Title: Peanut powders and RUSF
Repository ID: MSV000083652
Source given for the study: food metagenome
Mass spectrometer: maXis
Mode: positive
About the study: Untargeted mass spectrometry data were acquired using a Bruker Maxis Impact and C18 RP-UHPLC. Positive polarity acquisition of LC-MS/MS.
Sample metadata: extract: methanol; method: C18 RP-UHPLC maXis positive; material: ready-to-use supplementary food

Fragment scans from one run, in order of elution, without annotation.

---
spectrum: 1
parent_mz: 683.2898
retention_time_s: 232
mass_to_charge: [683.289, 317.085, 389.193, 220.060, 97.028, 238.071, 390.199, 318.087, 544.169, 136.075, 147.078, 85.029, 84.044, 102.052, 243.141, 350.133, 382.105, 120.079, 129.103, 341.122, 133.059, 545.172]
intensity: [999, 177, 126, 63, 53, 47, 33, 23, 16, 15, 13, 12, 11, 11, 10, 10, 9, 9, 9, 9, 9, 8]

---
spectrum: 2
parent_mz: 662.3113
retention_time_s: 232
mass_to_charge: [367.211, 285.186, 349.202, 313.179, 331.191, 267.174, 303.196, 350.204, 368.217, 257.191, 195.100, 314.183, 167.072, 239.179, 286.189, 263.134, 268.180, 137.095, 199.113, 165.090, 321.212, 86.096]
intensity: [999, 516, 496, 412, 352, 283, 189, 169, 165, 136, 128, 123, 94, 76, 75, 75, 75, 69, 61, 61, 60, 59]

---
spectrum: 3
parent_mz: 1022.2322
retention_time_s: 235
mass_to_charge: [285.157, 186.086, 158.093, 257.160, 183.150, 312.195, 211.145, 1018.821, 263.138, 286.158, 951.205, 1019.487, 274.095, 129.101, 268.127, 1019.145, 226.119, 248.158, 1020.156, 1019.840, 264.146, 70.063]
intensity: [999, 720, 430, 203, 203, 187, 173, 135, 133, 131, 130, 107, 104, 101, 99, 93, 92, 89, 89, 81, 74, 70]

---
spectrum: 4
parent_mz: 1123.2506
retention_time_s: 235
mass_to_charge: [285.156, 186.087, 158.092, 312.192, 183.149, 226.118, 257.162, 286.156, 211.144, 268.129, 274.090, 294.109, 395.232, 267.146, 187.090, 141.067, 998.446, 248.157, 264.095, 393.181, 204.085, 72.081]
intensity: [999, 577, 249, 158, 152, 141, 140, 136, 128, 114, 78, 71, 71, 65, 55, 52, 50, 48, 46, 46, 44, 43]

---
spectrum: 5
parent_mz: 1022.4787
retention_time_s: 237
mass_to_charge: [285.155, 186.088, 183.150, 158.092, 312.192, 268.129, 286.159, 226.118, 211.146, 395.228, 951.193, 257.162, 248.157, 204.086, 274.097, 72.081, 141.066, 313.195, 951.947, 129.104, 212.140, 187.092]
intensity: [999, 846, 389, 268, 215, 187, 184, 178, 169, 150, 104, 97, 92, 92, 86, 70, 66, 65, 64, 63, 61, 57]

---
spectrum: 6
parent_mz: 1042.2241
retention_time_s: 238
mass_to_charge: [285.156, 186.087, 158.092, 183.150, 312.190, 268.129, 286.158, 211.145, 257.160, 226.120, 147.115, 248.167, 396.232, 395.231, 971.188, 267.145, 268.164, 187.086, 494.298, 313.197, 141.064, 204.088]
intensity: [999, 773, 413, 235, 207, 134, 129, 123, 121, 100, 93, 84, 83, 68, 68, 66, 65, 64, 57, 55, 55, 50]

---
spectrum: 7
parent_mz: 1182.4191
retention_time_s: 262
mass_to_charge: [274.093, 204.088, 292.104, 186.076, 126.055, 495.187, 144.066, 275.096, 316.103, 366.140, 138.054, 167.034, 168.066, 197.046, 179.034, 121.029, 256.082, 657.239, 476.139, 293.109, 314.086, 334.116]
intensity: [999, 739, 442, 421, 345, 187, 179, 164, 159, 155, 135, 133, 118, 109, 99, 91, 90, 90, 87, 52, 52, 48]

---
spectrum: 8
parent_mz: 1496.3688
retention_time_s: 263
mass_to_charge: [274.093, 204.087, 292.104, 186.076, 126.056, 495.184, 366.141, 275.095, 657.237, 144.066, 168.066, 138.055, 205.090, 167.034, 316.104, 197.045, 496.189, 256.081, 293.109, 478.248, 540.293, 948.336]
intensity: [999, 753, 538, 298, 260, 246, 186, 144, 105, 104, 103, 102, 97, 90, 84, 63, 58, 57, 53, 50, 49, 49]

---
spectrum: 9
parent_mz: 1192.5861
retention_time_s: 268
mass_to_charge: [274.093, 204.087, 292.103, 186.076, 230.114, 126.054, 366.140, 138.054, 495.180, 144.067, 167.033, 168.066, 275.096, 594.330, 197.046, 657.234, 337.222, 256.084, 179.034, 293.105, 205.089, 203.086]
intensity: [999, 724, 420, 374, 347, 196, 181, 173, 172, 161, 122, 116, 105, 103, 102, 94, 93, 91, 88, 77, 75, 71]

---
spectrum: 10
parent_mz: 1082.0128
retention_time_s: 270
mass_to_charge: [274.093, 204.086, 292.103, 167.034, 126.054, 186.076, 495.183, 275.098, 197.044, 366.141, 144.066, 138.054, 168.065, 203.085, 708.054, 121.028, 205.090, 179.036, 293.108, 657.232, 214.071, 256.082]
intensity: [999, 443, 420, 160, 159, 155, 128, 118, 118, 94, 94, 88, 86, 84, 72, 69, 68, 66, 58, 55, 54, 53]

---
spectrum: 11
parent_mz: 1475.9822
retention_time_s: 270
mass_to_charge: [569.296, 570.298, 274.094, 656.329, 204.087, 324.157, 437.242, 246.145, 472.242, 133.061, 292.105, 186.076, 657.327, 86.096, 411.187, 552.271, 1290.187, 1475.978, 203.085, 409.248, 571.301, 227.103]
intensity: [999, 300, 224, 206, 203, 185, 170, 166, 154, 136, 108, 102, 91, 87, 78, 75, 72, 72, 70, 67, 66, 60]

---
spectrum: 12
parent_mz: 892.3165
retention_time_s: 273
mass_to_charge: [203.085, 86.096, 199.107, 324.157, 189.124, 171.113, 171.077, 198.088, 500.238, 118.086, 216.099, 228.135, 173.092, 329.183, 274.101, 227.103, 599.306, 181.098, 268.130, 175.091, 311.172, 316.170]
intensity: [999, 909, 782, 658, 644, 643, 565, 529, 488, 477, 461, 445, 430, 421, 413, 413, 400, 397, 382, 381, 380, 368]

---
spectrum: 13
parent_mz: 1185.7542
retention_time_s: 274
mass_to_charge: [203.086, 274.094, 86.096, 199.108, 968.493, 189.124, 171.113, 879.461, 625.327, 478.250, 660.848, 437.239, 329.182, 377.205, 227.103, 661.344, 369.181, 292.105, 705.375, 173.090, 540.293, 500.238]
intensity: [999, 971, 759, 516, 514, 508, 500, 500, 477, 476, 473, 453, 444, 416, 406, 400, 399, 397, 393, 388, 388, 384]

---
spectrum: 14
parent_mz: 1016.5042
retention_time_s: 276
mass_to_charge: [86.096, 203.085, 189.123, 199.108, 171.113, 324.156, 171.075, 274.096, 329.184, 500.239, 173.093, 181.096, 316.169, 216.098, 228.135, 198.087, 312.157, 215.139, 311.173, 437.243, 326.172, 272.124]
intensity: [999, 938, 850, 711, 709, 666, 661, 619, 583, 573, 571, 519, 516, 500, 492, 482, 455, 441, 440, 418, 403, 400]

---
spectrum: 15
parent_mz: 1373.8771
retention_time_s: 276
mass_to_charge: [660.849, 478.252, 203.085, 661.349, 189.123, 705.376, 290.173, 173.092, 377.204, 616.323, 540.294, 797.939, 204.087, 329.182, 316.169, 86.097, 437.240, 739.385, 228.135, 324.155, 274.095, 879.466]
intensity: [999, 986, 899, 860, 843, 843, 781, 703, 700, 688, 583, 571, 543, 539, 526, 508, 494, 490, 484, 467, 465, 446]

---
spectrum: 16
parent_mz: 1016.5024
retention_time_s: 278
mass_to_charge: [86.097, 274.094, 203.086, 189.123, 199.107, 171.112, 204.086, 228.136, 329.181, 369.178, 324.157, 198.088, 227.103, 216.098, 540.293, 316.170, 387.187, 173.092, 429.196, 599.309, 652.333, 345.143]
intensity: [999, 977, 976, 919, 805, 753, 726, 609, 593, 586, 563, 561, 531, 529, 514, 496, 479, 478, 471, 465, 443, 440]

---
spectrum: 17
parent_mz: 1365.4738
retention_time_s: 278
mass_to_charge: [203.086, 860.457, 478.252, 860.799, 739.380, 797.937, 1290.190, 1290.685, 705.383, 189.124, 798.438, 1289.687, 739.885, 860.127, 86.096, 290.171, 316.168, 274.094, 171.114, 377.205, 740.388, 199.107]
intensity: [999, 968, 960, 952, 897, 803, 784, 728, 719, 707, 653, 650, 640, 594, 593, 582, 578, 561, 555, 526, 500, 490]

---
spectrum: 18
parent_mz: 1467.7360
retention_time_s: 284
mass_to_charge: [569.294, 570.299, 656.325, 204.087, 274.094, 324.157, 437.241, 246.145, 472.240, 292.103, 186.077, 227.104, 133.061, 657.325, 1467.746, 1290.683, 524.272, 898.458, 571.294, 552.271, 411.189, 203.087]
intensity: [999, 307, 241, 192, 170, 169, 144, 130, 116, 84, 84, 71, 70, 66, 62, 62, 56, 51, 49, 45, 43, 42]

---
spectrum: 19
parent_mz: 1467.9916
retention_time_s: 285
mass_to_charge: [569.295, 570.298, 656.327, 324.156, 437.242, 246.145, 472.242, 227.104, 133.060, 898.451, 1290.188, 657.331, 552.268, 409.246, 571.298, 274.094, 204.087, 524.273, 785.370, 1467.993, 203.085, 86.097]
intensity: [999, 320, 235, 169, 142, 117, 108, 76, 73, 72, 70, 67, 67, 66, 64, 64, 64, 63, 58, 52, 51, 50]

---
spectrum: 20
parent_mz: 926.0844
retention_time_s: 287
mass_to_charge: [274.094, 86.097, 199.106, 189.122, 203.085, 324.158, 227.103, 204.088, 171.077, 198.087, 441.235, 292.104, 311.172, 329.184, 228.136, 171.112, 369.180, 181.099, 126.054, 118.086, 551.284, 437.241]
intensity: [999, 880, 710, 654, 630, 591, 590, 560, 552, 533, 519, 513, 457, 452, 425, 413, 391, 390, 387, 381, 359, 352]

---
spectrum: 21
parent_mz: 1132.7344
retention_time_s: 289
mass_to_charge: [860.461, 203.085, 860.796, 860.126, 708.052, 86.096, 861.128, 798.439, 199.108, 707.719, 739.392, 702.053, 797.936, 708.388, 739.885, 369.177, 769.430, 171.113, 701.713, 316.169, 702.381, 189.122]
intensity: [999, 834, 828, 697, 655, 593, 567, 555, 554, 523, 518, 512, 498, 449, 443, 422, 406, 389, 368, 355, 347, 338]

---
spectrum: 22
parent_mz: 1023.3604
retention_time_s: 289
mass_to_charge: [203.085, 199.107, 189.123, 86.097, 171.114, 324.156, 369.177, 227.104, 171.076, 274.093, 316.167, 329.183, 173.092, 243.133, 740.389, 216.098, 327.131, 880.452, 441.234, 698.362, 228.135, 118.086]
intensity: [999, 838, 805, 783, 624, 616, 561, 511, 510, 486, 468, 465, 461, 448, 442, 432, 427, 421, 419, 417, 410, 410]

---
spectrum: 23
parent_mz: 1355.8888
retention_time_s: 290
mass_to_charge: [203.085, 478.252, 189.124, 705.379, 860.461, 290.173, 1290.188, 660.845, 86.096, 377.205, 1290.688, 798.440, 797.937, 173.092, 324.157, 316.169, 540.291, 739.379, 661.347, 199.108, 1289.686, 326.172]
intensity: [999, 995, 881, 835, 749, 730, 676, 669, 660, 649, 632, 631, 619, 614, 593, 592, 577, 554, 542, 538, 526, 502]

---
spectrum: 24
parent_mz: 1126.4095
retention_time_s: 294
mass_to_charge: [86.096, 860.130, 860.458, 860.794, 203.085, 798.438, 702.046, 708.055, 274.096, 707.722, 199.107, 189.124, 708.386, 739.400, 316.170, 769.427, 173.091, 387.188, 797.939, 769.093, 861.130, 204.086]
intensity: [999, 988, 900, 850, 825, 719, 688, 642, 595, 589, 571, 553, 546, 537, 511, 509, 506, 500, 497, 492, 483, 476]

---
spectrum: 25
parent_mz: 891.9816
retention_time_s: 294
mass_to_charge: [583.328, 725.420, 475.223, 227.103, 326.171, 296.198, 626.353, 230.115, 707.410, 726.426, 199.108, 197.129, 331.162, 455.270, 708.413, 86.095, 584.334, 486.278, 430.231, 809.421, 527.287, 298.176]
intensity: [999, 958, 841, 702, 606, 553, 489, 480, 441, 394, 385, 376, 355, 344, 303, 296, 246, 222, 208, 195, 189, 184]

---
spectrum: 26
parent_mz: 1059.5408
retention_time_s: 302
mass_to_charge: [171.065, 231.087, 136.074, 983.521, 340.160, 172.069, 86.096, 111.045, 296.197, 365.220, 453.241, 244.166, 127.038, 337.222, 409.243, 204.087, 232.088, 197.130, 583.328, 1032.613, 217.135, 455.266]
intensity: [999, 425, 181, 99, 89, 88, 85, 84, 81, 79, 77, 73, 71, 71, 70, 68, 67, 67, 66, 64, 63, 62]

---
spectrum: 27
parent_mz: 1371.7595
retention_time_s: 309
mass_to_charge: [475.223, 1057.546, 653.362, 1058.546, 583.324, 326.172, 227.103, 476.226, 654.366, 453.248, 1059.547, 340.164, 584.327, 638.355, 1032.610, 455.264, 603.283, 908.489, 635.354, 636.344, 199.108, 249.127]
intensity: [999, 893, 625, 546, 382, 368, 296, 285, 252, 230, 229, 200, 193, 190, 172, 157, 153, 151, 141, 121, 109, 109]

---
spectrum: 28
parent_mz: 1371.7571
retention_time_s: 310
mass_to_charge: [1057.539, 475.224, 653.363, 1058.551, 583.325, 227.103, 326.171, 476.225, 603.282, 1059.551, 1032.607, 654.364, 635.352, 908.491, 453.248, 638.352, 636.351, 340.158, 226.116, 477.223, 1033.610, 342.184]
intensity: [999, 978, 645, 540, 466, 396, 390, 278, 216, 214, 209, 206, 188, 180, 165, 164, 142, 138, 130, 128, 124, 118]

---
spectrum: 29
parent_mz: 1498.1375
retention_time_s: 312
mass_to_charge: [475.223, 227.103, 583.325, 1057.542, 326.172, 476.224, 1058.540, 457.269, 584.332, 1032.612, 455.265, 1059.551, 638.357, 342.178, 199.107, 477.230, 603.277, 908.487, 1039.586, 809.418, 296.199, 453.237]
intensity: [999, 696, 661, 485, 477, 349, 341, 260, 245, 215, 161, 131, 124, 117, 110, 110, 101, 99, 94, 94, 93, 88]

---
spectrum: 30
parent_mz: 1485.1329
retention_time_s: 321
mass_to_charge: [475.224, 1057.546, 583.325, 1058.549, 326.172, 227.103, 476.225, 728.393, 1032.611, 891.450, 584.327, 638.357, 1136.576, 455.265, 1033.598, 1135.574, 892.465, 249.129, 710.387, 1059.552, 453.247, 296.197]
intensity: [999, 687, 567, 474, 329, 291, 238, 224, 221, 203, 181, 150, 131, 125, 116, 113, 112, 111, 106, 102, 96, 93]

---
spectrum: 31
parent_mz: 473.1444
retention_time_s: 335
mass_to_charge: [473.146, 429.118, 149.023, 385.091, 341.066, 193.049, 430.122, 386.095, 342.069, 359.076, 175.038, 297.038, 150.029, 237.080, 343.076, 219.064, 387.099, 194.051, 176.047, 220.071, 431.126, 263.090]
intensity: [999, 970, 961, 855, 789, 505, 225, 202, 188, 175, 169, 130, 89, 60, 56, 51, 41, 39, 36, 33, 33, 26]

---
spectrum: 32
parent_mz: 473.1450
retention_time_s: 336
mass_to_charge: [149.023, 341.065, 473.144, 385.094, 429.117, 193.050, 430.119, 359.081, 342.069, 175.037, 386.094, 297.039, 150.025, 219.065, 343.071, 133.027, 194.052]
intensity: [999, 786, 715, 696, 611, 404, 287, 209, 173, 137, 116, 107, 76, 63, 62, 56, 47]

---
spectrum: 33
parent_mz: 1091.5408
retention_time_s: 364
mass_to_charge: [1091.540, 507.134, 217.138, 245.133, 120.080]
intensity: [999, 181, 66, 54, 46]

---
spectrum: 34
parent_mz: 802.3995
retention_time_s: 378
mass_to_charge: [337.274, 220.037, 338.277, 556.303, 221.040, 466.131, 268.056, 339.277, 250.046, 604.321, 557.310, 430.107, 286.068, 152.071, 802.394, 448.124, 586.308, 142.025, 766.378]
intensity: [999, 364, 230, 134, 50, 45, 38, 38, 36, 32, 32, 30, 28, 28, 25, 24, 24, 24, 23]

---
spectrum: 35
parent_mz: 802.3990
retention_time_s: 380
mass_to_charge: [337.273, 220.036, 338.277, 556.303, 250.048, 557.309, 152.068, 466.131, 339.284, 268.058, 286.070, 430.108, 802.398, 136.074, 188.097, 448.121, 586.325, 304.076, 142.024, 263.238]
intensity: [999, 295, 260, 106, 64, 49, 39, 35, 32, 29, 27, 25, 24, 23, 23, 22, 22, 21, 21, 20]

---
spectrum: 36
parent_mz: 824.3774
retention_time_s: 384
mass_to_charge: [824.382, 390.136, 580.302, 408.151, 361.272, 626.300, 806.374, 500.274, 305.084, 457.231, 470.103, 581.304, 488.118, 329.083, 290.042, 578.283, 788.358, 391.138, 140.068, 610.312, 790.374, 611.324]
intensity: [999, 601, 271, 185, 183, 182, 164, 144, 143, 137, 121, 112, 112, 108, 87, 84, 79, 78, 77, 76, 75, 69]

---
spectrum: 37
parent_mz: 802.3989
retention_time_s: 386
mass_to_charge: [337.274, 556.303, 557.305, 338.276, 538.292, 152.070, 586.312, 220.035, 140.070, 604.320, 188.090, 539.299, 558.312, 294.072, 122.059, 802.400, 170.080, 587.314, 206.101, 478.292, 350.144, 568.302]
intensity: [999, 911, 285, 261, 193, 192, 157, 129, 97, 75, 73, 73, 71, 70, 67, 63, 60, 58, 47, 42, 38, 38]

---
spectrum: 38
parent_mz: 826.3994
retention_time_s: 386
mass_to_charge: [580.303, 361.272, 824.382, 581.302, 152.069, 562.287, 390.136, 140.069, 362.278, 610.310, 294.073, 470.104, 170.079, 329.084, 611.309, 592.301, 563.281, 628.324, 457.239, 122.058, 220.035, 790.378]
intensity: [999, 837, 504, 342, 297, 296, 247, 213, 181, 169, 126, 116, 115, 98, 91, 91, 89, 88, 83, 78, 75, 73]

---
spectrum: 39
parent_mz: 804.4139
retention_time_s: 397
mass_to_charge: [339.289, 220.036, 340.293, 558.318, 268.060, 466.130, 430.109, 152.070, 559.321, 341.298, 250.045, 221.038, 448.122, 188.090, 804.412, 286.069, 768.396]
intensity: [999, 330, 295, 134, 63, 55, 47, 47, 39, 38, 36, 36, 36, 33, 27, 22, 20]

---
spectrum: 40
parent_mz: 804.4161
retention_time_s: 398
mass_to_charge: [339.289, 220.036, 340.291, 558.318, 250.046, 268.056, 152.070, 221.039, 466.131, 559.324, 804.415, 286.067, 430.106, 142.025, 294.070]
intensity: [999, 274, 256, 86, 55, 55, 45, 45, 38, 37, 37, 31, 28, 22, 21]

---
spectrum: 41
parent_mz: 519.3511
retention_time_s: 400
mass_to_charge: [519.351, 184.073, 337.274, 338.279, 125.000, 155.009, 245.223]
intensity: [999, 956, 188, 41, 35, 26, 22]

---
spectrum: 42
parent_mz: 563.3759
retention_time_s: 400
mass_to_charge: [563.377, 461.207]
intensity: [999, 24]

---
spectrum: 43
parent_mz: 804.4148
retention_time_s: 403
mass_to_charge: [339.289, 558.319, 559.323, 152.070, 340.292, 540.309, 588.329, 220.036, 606.339, 140.070, 122.060, 188.091, 804.413, 294.075, 768.392, 480.309, 589.331, 560.328, 541.311, 607.343, 786.407, 769.397]
intensity: [999, 974, 300, 284, 226, 205, 155, 131, 126, 117, 91, 83, 78, 77, 77, 64, 58, 56, 55, 47, 41, 40]

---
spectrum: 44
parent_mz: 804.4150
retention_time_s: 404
mass_to_charge: [339.289, 558.319, 559.323, 340.293, 540.310, 152.070, 588.328, 140.070, 220.036, 294.073, 606.338, 188.092, 804.416, 541.311, 122.059, 768.394, 560.325, 589.333, 170.081, 480.308, 134.060, 341.294]
intensity: [999, 912, 304, 262, 223, 206, 141, 130, 107, 100, 82, 79, 73, 70, 65, 58, 52, 44, 41, 41, 37, 37]

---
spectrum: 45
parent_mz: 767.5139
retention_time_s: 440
mass_to_charge: [767.513]
intensity: [999]

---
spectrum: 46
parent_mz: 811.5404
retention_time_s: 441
mass_to_charge: [811.539, 184.072, 395.276]
intensity: [999, 22, 21]

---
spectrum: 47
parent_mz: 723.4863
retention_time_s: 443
mass_to_charge: [723.486, 184.072]
intensity: [999, 39]

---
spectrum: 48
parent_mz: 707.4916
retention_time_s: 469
mass_to_charge: [707.491, 184.074]
intensity: [999, 46]

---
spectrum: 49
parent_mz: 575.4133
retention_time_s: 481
mass_to_charge: [575.413, 283.264, 215.127]
intensity: [999, 25, 20]

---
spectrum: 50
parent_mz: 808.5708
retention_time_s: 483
mass_to_charge: [184.073, 808.567, 772.531]
intensity: [999, 102, 39]

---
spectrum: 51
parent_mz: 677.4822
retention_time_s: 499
mass_to_charge: [677.483, 184.072, 200.950]
intensity: [999, 187, 40]

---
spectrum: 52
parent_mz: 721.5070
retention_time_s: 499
mass_to_charge: [721.507, 200.943]
intensity: [999, 51]

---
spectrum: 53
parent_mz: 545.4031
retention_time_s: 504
mass_to_charge: [545.404, 375.178]
intensity: [999, 50]

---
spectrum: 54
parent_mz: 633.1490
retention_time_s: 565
mass_to_charge: [633.151, 329.248, 631.411, 295.151]
intensity: [999, 58, 42, 39]

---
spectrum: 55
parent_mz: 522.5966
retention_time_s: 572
mass_to_charge: [522.598, 270.314, 235.133]
intensity: [999, 57, 55]

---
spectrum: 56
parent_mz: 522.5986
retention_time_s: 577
mass_to_charge: [522.597, 184.888, 298.343]
intensity: [999, 93, 41]

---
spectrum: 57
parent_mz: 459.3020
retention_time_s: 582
mass_to_charge: [347.178, 291.113, 235.051, 292.118, 184.888, 348.181, 403.240, 236.055, 349.179, 293.126, 457.321]
intensity: [999, 914, 544, 231, 210, 175, 110, 71, 55, 53, 50]

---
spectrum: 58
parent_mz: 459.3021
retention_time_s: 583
mass_to_charge: [347.176, 291.115, 235.051, 292.118, 348.181, 236.054, 184.887, 147.116, 403.240, 457.364, 349.184, 459.301, 159.026]
intensity: [999, 936, 850, 323, 265, 129, 126, 87, 84, 38, 36, 34, 30]

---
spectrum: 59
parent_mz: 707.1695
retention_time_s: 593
mass_to_charge: [707.168, 184.072, 185.080, 336.927, 200.951]
intensity: [999, 545, 108, 48, 40]

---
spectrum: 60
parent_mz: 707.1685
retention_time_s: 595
mass_to_charge: [707.170, 184.072, 200.951, 185.076, 184.887, 125.000, 346.782, 226.952, 446.711, 284.816, 336.926]
intensity: [999, 926, 138, 112, 90, 73, 66, 54, 53, 50, 50]
